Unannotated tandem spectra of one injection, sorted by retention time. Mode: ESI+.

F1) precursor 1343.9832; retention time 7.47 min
above 50% of base peak	463.317
10-50%	464.321	903.649	904.651
below 10%	465.322	481.326	504.345	905.656

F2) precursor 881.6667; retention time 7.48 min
above 50% of base peak	177.164	184.072	247.168	423.323
10-50%	187.148	189.162	233.154	248.170	341.247	424.330

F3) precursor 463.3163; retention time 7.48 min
above 50% of base peak	184.073	463.315
below 10%	109.104	126.025	137.044	161.132	185.078	186.078	341.310	430.386

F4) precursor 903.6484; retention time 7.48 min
above 50% of base peak	184.073	463.316
10-50%	464.319
below 10%	185.078	461.262	465.330	481.326	482.334	504.344

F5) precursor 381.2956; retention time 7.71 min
above 50% of base peak	381.294
10-50%	184.073
below 10%	95.080	109.106	119.085	121.098	145.101	147.115	157.092	173.124

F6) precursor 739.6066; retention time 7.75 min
above 50% of base peak	184.073
10-50%	185.073	381.297	382.295
below 10%	146.978	168.115	361.254	377.347	557.429	558.417

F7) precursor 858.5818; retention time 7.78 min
above 50% of base peak	184.073
10-50%	675.514	676.520	799.512	800.510	858.585
below 10%	185.078	673.512	677.524	801.508

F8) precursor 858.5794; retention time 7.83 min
above 50% of base peak	184.073
10-50%	675.520	676.523	799.514	800.515	858.587
below 10%	185.078	673.504	677.523	797.496

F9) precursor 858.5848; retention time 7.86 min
above 50% of base peak	184.072
10-50%	675.519	676.518	799.509	858.588
below 10%	185.076	673.508	677.514	800.471	800.518

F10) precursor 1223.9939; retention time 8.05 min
above 50% of base peak	423.321
10-50%	424.324	441.332
below 10%	425.327	442.335	464.348	823.657	824.661

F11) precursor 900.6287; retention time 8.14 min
above 50% of base peak	717.565	841.560	900.629
10-50%	184.073	718.568	719.571	842.563	843.563
below 10%	185.071	844.563

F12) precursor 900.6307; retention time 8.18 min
above 50% of base peak	184.072	717.567	841.560	900.634
10-50%	718.572	719.571	842.558
below 10%	717.402	843.563	844.590

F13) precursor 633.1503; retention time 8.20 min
above 50% of base peak	633.149
below 10%	184.072	223.064	225.042	286.015	287.005	357.066	361.026	630.451	631.455

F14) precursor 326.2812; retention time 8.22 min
above 50% of base peak	326.283
10-50%	144.081
below 10%	143.075	145.084	152.067	153.067	156.080	157.090	229.099	233.028

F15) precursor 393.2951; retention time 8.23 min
above 50% of base peak	149.023
10-50%	150.028	184.071	185.074	393.291
below 10%	108.050	167.019	184.040	209.133	281.169

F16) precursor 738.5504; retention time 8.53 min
above 50% of base peak	738.547
10-50%	184.073
below 10%	184.028	185.075	203.048	326.301	485.333	558.475	576.500	682.483

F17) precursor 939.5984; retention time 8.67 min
above 50% of base peak	939.599
10-50%	184.073	666.478
below 10%	146.978	542.487	725.550	808.519	808.576	810.591	937.582

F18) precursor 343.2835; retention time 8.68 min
above 50% of base peak	184.072	264.270
10-50%	125.000	265.271	341.274
below 10%	185.075	255.232	256.249	257.266	283.257

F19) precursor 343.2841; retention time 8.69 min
above 50% of base peak	184.074	264.269
10-50%	265.271
below 10%	125.000	136.125	186.072	256.267	258.245	283.262	341.266

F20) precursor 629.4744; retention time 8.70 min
above 50% of base peak	349.233	629.469
10-50%	249.146	350.238	627.438	627.471
below 10%	184.071	209.108	250.149	335.218

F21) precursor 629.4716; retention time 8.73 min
above 50% of base peak	349.233	629.474
10-50%	184.074	209.112	350.227	627.466
below 10%	317.214	347.216	348.253	626.449

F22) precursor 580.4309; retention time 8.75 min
above 50% of base peak	534.520	564.529	580.428
10-50%	254.282	298.178	488.519	518.534	535.527	546.520	565.540

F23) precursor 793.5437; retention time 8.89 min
above 50% of base peak	184.071	542.488	666.483	725.565
10-50%	146.982	185.075	543.497	613.480	667.482	726.566

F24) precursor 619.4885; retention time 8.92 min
above 50% of base peak	619.493
10-50%	180.140	221.117	335.213	415.964	455.981	477.992	540.002	558.017	617.471

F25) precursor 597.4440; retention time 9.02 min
above 50% of base peak	597.447
below 10%	184.075	200.946	315.197	319.235	594.457	595.264	595.416	595.451	595.519

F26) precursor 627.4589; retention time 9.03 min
above 50% of base peak	558.482	627.456
10-50%	209.117	226.948	347.221	349.233	559.482	560.270	625.489
below 10%	216.908

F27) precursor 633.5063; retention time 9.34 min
above 50% of base peak	349.233	631.488	633.498
10-50%	209.115	331.228	350.222	350.242	377.266
below 10%	164.920	630.380

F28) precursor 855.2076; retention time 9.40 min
above 50% of base peak	184.070	855.206
10-50%	185.077	355.064	560.491	671.472
below 10%	300.068	317.189	357.045	358.041

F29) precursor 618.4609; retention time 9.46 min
above 50% of base peak	560.505
10-50%	540.009	561.504	615.495	616.497
below 10%	363.242	413.977	539.924	560.371	561.433

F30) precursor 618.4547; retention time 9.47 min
above 50% of base peak	560.495
10-50%	335.252	363.242	540.015	561.493	615.481	616.509
below 10%	164.915	333.222	477.999

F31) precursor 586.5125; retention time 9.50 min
above 50% of base peak	586.510
below 10%	137.046	289.172	305.198	329.203	333.239	459.238	523.547	568.504	584.462

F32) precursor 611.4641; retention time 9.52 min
above 50% of base peak	611.467
10-50%	283.261	333.239
below 10%	164.922	184.076	243.222	284.269	329.207	331.225	544.278

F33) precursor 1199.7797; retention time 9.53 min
above 50% of base peak	1199.779
below 10%	219.177	564.227	730.268	1197.776

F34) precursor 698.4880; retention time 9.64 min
above 50% of base peak	562.513
10-50%	560.501	561.502	563.517	574.488	574.521
below 10%	562.419	564.512	575.491	645.349

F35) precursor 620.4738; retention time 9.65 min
above 50% of base peak	540.010	562.517	563.515
10-50%	164.915	331.945	415.968	455.991	477.995	558.030	560.501

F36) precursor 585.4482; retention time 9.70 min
above 50% of base peak	585.448
10-50%	532.546	550.565	551.565
below 10%	264.250	294.284	331.227	529.387	533.546	583.449

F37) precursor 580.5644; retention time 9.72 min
above 50% of base peak	164.921	530.527
10-50%	142.933	294.283	308.293	500.518	531.524	532.528	548.553	550.559

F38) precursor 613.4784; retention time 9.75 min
above 50% of base peak	283.260	331.220	613.469
10-50%	135.000	158.963	216.918	284.263	333.235	610.562
below 10%	611.335

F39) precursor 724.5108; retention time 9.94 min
above 50% of base peak	588.535	685.438
10-50%	589.535	686.443
below 10%	542.490	588.375	590.535	666.477	685.255	687.452

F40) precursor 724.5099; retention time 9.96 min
above 50% of base peak	588.533	685.436
10-50%	589.537	686.439
below 10%	542.490	589.410	590.539	687.439

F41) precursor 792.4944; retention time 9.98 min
above 50% of base peak	158.964	226.949	588.528
10-50%	589.533	725.566
below 10%	159.954	225.089	227.956	228.956	590.543

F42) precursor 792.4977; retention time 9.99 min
above 50% of base peak	158.964	226.950
10-50%	158.938	588.530	589.530
below 10%	542.483	588.412	590.540	666.480	726.568

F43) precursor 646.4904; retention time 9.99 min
above 50% of base peak	588.528
10-50%	164.920	589.534
below 10%	142.939	226.947	588.445	589.462	590.534	643.499	644.562

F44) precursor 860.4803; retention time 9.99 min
above 50% of base peak	226.950
10-50%	158.964	588.527
below 10%	198.127	199.126	227.955	294.939	542.487	589.536

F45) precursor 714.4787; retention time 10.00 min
above 50% of base peak	588.527
10-50%	588.450	589.532	590.532
below 10%	164.918	218.927	226.951	232.913	588.411	589.415

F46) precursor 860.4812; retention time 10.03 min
above 50% of base peak	226.949
10-50%	158.964	588.533
below 10%	199.126	216.920	294.940	542.474	589.493	666.444	725.568

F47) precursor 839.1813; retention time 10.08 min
above 50% of base peak	839.184
10-50%	226.947	299.061	355.068	357.066
below 10%	223.063	224.067	225.048	356.072	362.920

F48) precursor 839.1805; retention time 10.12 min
above 50% of base peak	839.181
10-50%	226.947
below 10%	299.066	300.063	355.067	356.062	357.057	359.032	362.923	430.915

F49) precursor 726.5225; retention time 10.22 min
above 50% of base peak	590.545	685.434
10-50%	542.484	591.550	666.483	686.447	687.453
below 10%	588.528	589.536	592.557

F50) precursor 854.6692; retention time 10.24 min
above 50% of base peak	854.672
10-50%	216.920	218.920	719.565	720.559
below 10%	158.969	216.883	226.949	719.453	783.521

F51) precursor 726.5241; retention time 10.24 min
above 50% of base peak	590.552	685.439
10-50%	226.953	542.489	588.487	591.554	602.533	660.595	666.457	686.438

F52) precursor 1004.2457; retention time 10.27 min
above 50% of base peak	1004.250
10-50%	216.926	226.947
below 10%	158.963	218.918	301.065	355.069	357.061	359.022	429.085

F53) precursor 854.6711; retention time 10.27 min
above 50% of base peak	854.674
10-50%	226.956	719.560	720.556
below 10%	152.037	158.966	216.921	270.983	488.297	720.500

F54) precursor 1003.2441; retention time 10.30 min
above 50% of base peak	1003.240
10-50%	226.952	299.061	355.066	356.069	360.026	371.096	372.102	373.088
below 10%	216.920

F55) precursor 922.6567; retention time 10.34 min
above 50% of base peak	854.679	855.687
10-50%	158.966	216.926	226.949	854.445	855.592	856.631	856.698
below 10%	135.000

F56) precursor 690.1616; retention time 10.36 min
above 50% of base peak	690.163
10-50%	216.922	226.951	239.097	241.090	357.067	361.019	362.026	686.409	687.445

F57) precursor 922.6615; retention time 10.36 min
above 50% of base peak	854.673
10-50%	158.965	226.951	447.922	854.492	855.669	856.692
below 10%	135.005	312.041	362.905

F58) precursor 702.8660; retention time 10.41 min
above 50% of base peak	184.071	226.950
10-50%	158.966	226.909	227.945
below 10%	184.031	185.078	294.934	296.940	362.917

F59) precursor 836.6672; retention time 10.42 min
above 50% of base peak	226.951
10-50%	146.982	158.963	362.923	430.897
below 10%	134.996	282.275	294.944	652.460	704.635

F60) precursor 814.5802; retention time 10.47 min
above 50% of base peak	678.602	679.602
10-50%	184.079	226.956	270.977	680.592
below 10%	135.002	200.946	252.264	674.624

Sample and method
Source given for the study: animalia
Acquired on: maXis
Preparation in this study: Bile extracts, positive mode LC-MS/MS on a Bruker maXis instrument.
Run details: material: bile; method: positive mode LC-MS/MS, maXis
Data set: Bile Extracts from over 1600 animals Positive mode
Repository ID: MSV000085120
